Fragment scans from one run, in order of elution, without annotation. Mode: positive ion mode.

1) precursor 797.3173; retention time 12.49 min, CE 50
406.2549:999

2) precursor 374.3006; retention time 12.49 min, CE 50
92.9530:862 109.6779:858 116.6030:994 265.0497:999

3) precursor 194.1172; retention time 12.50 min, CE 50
58.0651:355 107.0492:213 135.0439:999 194.1178:505

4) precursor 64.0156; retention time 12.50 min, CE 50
40.1333:999 42.3957:863 55.2668:905

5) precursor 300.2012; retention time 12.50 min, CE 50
63.1639:882 102.3649:817 113.0848:746 134.4631:713 137.5380:817 138.1382:721 157.7852:785 293.5649:999 297.1734:763

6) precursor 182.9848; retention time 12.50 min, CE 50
100.9141:752 113.9638:999 141.1165:707 166.0860:667

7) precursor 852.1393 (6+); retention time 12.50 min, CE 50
465.8851:690 907.0718:873 3581.8291:880 4445.5288:999 4651.2144:947

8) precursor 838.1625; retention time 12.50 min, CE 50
94.6909:789 111.4372:726 683.9235:999

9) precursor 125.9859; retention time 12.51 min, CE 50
84.9598:382 87.9861:215 108.0445:999

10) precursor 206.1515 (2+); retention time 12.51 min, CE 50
58.0653:247 65.1528:132 68.7756:140 70.0653:168 71.2584:136 80.1569:122 84.0810:416 109.1094:109 153.5858:146 164.8019:143 172.7106:118 206.1518:999 230.7622:121 359.9879:159

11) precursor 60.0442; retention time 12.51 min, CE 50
42.0337:21 43.0178:340 60.0443:999

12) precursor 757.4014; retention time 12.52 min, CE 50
1064.4222:865 2819.5344:999

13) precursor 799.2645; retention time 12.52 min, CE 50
86.0962:411 110.0714:999 120.0808:468 129.1024:414 137.8697:315 146.8534:311

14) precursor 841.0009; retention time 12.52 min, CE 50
421.9311:825 637.3422:999

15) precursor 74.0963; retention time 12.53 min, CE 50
46.0650:112 74.0963:999

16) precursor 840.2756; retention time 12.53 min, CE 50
124.0562:848 135.0989:999 151.2092:854

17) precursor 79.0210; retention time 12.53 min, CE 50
63.9976:241 79.0213:999

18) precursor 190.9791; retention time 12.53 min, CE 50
75.1422:870 90.4221:999 112.3493:982

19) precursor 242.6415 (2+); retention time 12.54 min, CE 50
58.0650:558 67.0543:147 68.2501:78 84.0807:999 88.0391:576 116.0341:108 128.1065:132 134.0447:183 136.8316:81 153.6128:150 173.9932:75 185.1284:230 230.9425:69 234.1288:114 240.1701:464 242.6414:186 266.6346:73 306.2191:277 344.4858:80 351.2405:189 369.2485:160

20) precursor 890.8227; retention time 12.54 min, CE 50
654.3648:559 767.4390:999 830.0598:515

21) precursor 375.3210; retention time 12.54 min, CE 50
65.7686:986 82.1481:957 88.4083:894 96.1984:992 117.4921:929 228.6142:880 250.3303:965 265.2650:925 272.0784:999

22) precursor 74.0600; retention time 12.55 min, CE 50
46.0651:999 74.0602:77

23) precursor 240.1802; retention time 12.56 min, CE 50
102.9897:999 103.2423:973

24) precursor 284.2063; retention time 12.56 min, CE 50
55.7649:953 103.5424:988 133.4216:999

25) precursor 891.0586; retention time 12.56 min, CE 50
654.3602:925 767.4428:999

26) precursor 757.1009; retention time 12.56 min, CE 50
83.0599:278 84.0807:953 86.0962:405 110.0716:999 120.0803:391 129.1024:393

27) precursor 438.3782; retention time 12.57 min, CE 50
54.2697:757 57.3098:870 70.6600:771 85.1375:850 283.3247:734 298.2976:999

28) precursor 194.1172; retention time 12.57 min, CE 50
58.0652:251 107.0490:266 135.0439:999 194.1181:682

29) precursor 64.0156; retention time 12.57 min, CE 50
40.0911:869 40.1425:933 42.3657:818 42.9188:794 43.5668:899 44.5809:975 45.8992:933 46.1630:809 46.6828:802 47.0753:836 48.5758:831 49.0933:976 50.2803:839 51.0265:794 52.4286:963 53.7629:928 56.6799:999 56.9369:814 57.3819:839 59.9057:980 60.3356:803 61.2490:981

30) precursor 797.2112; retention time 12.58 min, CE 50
659.8173:941 709.1326:871 791.9307:999

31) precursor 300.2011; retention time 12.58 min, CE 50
108.0934:830 121.9597:999 133.0853:891 232.2795:902

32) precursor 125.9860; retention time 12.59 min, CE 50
80.0935:219 84.9592:314 103.0848:230 108.0445:999

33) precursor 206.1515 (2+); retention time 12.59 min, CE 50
50.3405:149 50.5765:161 55.4865:145 58.0651:273 70.0649:175 84.0809:332 134.9523:178 206.1520:999 241.1545:257 293.6487:156 315.9807:155 345.0659:179 370.8698:153

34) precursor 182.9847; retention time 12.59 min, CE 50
79.7142:909 139.5937:999 146.7318:984

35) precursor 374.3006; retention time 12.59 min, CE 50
59.7319:823 74.5725:708 76.0447:690 112.6579:999 140.7725:817 217.5033:797 246.2936:991

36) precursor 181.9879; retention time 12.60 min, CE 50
82.8801:840 111.0912:850 113.0591:795 139.1237:999 151.0282:910

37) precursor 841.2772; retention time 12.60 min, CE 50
841.1685:851 962.6003:605 968.0081:999 1055.1680:743 1352.1543:667 1567.6165:713

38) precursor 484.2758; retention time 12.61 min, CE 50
58.0651:833 63.3713:527 90.1925:574 163.0782:696 167.7863:607 358.5737:584 484.2805:999

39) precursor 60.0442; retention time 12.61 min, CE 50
42.0338:17 43.0178:330 43.9387:12 46.4057:10 60.0443:999

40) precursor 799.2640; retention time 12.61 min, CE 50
84.0806:777 86.0963:674 94.9058:364 110.0715:999 120.0806:344 122.8724:315 129.1021:322 225.0923:274 683.2745:296

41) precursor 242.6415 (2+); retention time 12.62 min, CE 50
58.0652:679 61.4542:289 71.0649:295 84.0807:999 85.2766:259 88.0394:428 145.3127:283 153.6116:454 240.1703:378 285.0898:259 306.2180:342 337.2235:288

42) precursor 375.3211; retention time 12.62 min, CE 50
50.2279:900 108.6009:788 164.1753:828 167.2920:824 354.3800:999

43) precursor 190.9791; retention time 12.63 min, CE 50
55.0126:872 69.3663:868 70.0288:870 105.9638:999

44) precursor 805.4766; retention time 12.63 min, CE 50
90.7132:758 101.5232:949 108.6648:650 110.0714:999 235.4921:765 270.7312:744 276.3558:762

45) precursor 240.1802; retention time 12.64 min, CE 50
69.2989:999 72.3632:870 223.1628:983

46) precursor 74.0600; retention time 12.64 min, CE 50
46.0650:999 74.0602:73

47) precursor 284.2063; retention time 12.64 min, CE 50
87.8137:914 92.1495:857 103.0383:939 199.9960:982 222.3255:902 262.4974:999

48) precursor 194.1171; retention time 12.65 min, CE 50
58.0650:436 107.0492:235 135.0439:999 194.1175:480

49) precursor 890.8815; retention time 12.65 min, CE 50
441.9724:873 772.4333:999

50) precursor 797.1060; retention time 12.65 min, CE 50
442.8574:764 651.5647:883 794.9575:999

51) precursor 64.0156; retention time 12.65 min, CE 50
40.6482:923 40.7520:966 42.5219:976 49.5936:999

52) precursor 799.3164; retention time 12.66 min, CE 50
84.0806:962 110.0716:999 120.0807:473 502.6960:472 527.7623:347

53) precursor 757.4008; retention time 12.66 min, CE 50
414.6926:999

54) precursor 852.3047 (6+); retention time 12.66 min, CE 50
469.4009:750 808.5545:648 3372.9763:824 5107.1875:999

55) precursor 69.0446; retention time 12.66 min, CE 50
59.5921:116 69.0446:999

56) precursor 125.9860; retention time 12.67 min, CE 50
56.7490:268 65.8235:224 84.9593:378 98.5929:230 108.0445:999 119.6526:301

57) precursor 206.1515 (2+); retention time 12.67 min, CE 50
58.0652:350 70.0652:225 72.7751:194 84.0810:328 86.3363:174 158.9884:211 206.1521:999 351.6951:207

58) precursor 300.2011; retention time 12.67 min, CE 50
59.3835:904 73.0208:999 85.6895:899 89.0599:919 137.7410:932 138.5755:836

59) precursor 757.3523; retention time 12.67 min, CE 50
84.0808:381 110.0714:999 253.7198:271 737.8552:225

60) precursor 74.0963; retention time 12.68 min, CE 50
46.0650:108 74.0964:999

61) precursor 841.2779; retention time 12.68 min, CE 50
426.5417:999 464.2167:827 767.4496:943

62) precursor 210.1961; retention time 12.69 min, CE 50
53.0931:829 60.9568:839 62.7126:803 94.6437:999 141.8703:847

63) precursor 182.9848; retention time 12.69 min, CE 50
61.1770:970 78.6731:916 114.3382:999 126.5942:973

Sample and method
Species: Homo sapiens (uninfected)
Acquired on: Thermo Orbitrap Exploris 240
Treatment: vehicle (DMSO)
Time: 12 h
Material: red blood cells
Health: uninfected
Sample: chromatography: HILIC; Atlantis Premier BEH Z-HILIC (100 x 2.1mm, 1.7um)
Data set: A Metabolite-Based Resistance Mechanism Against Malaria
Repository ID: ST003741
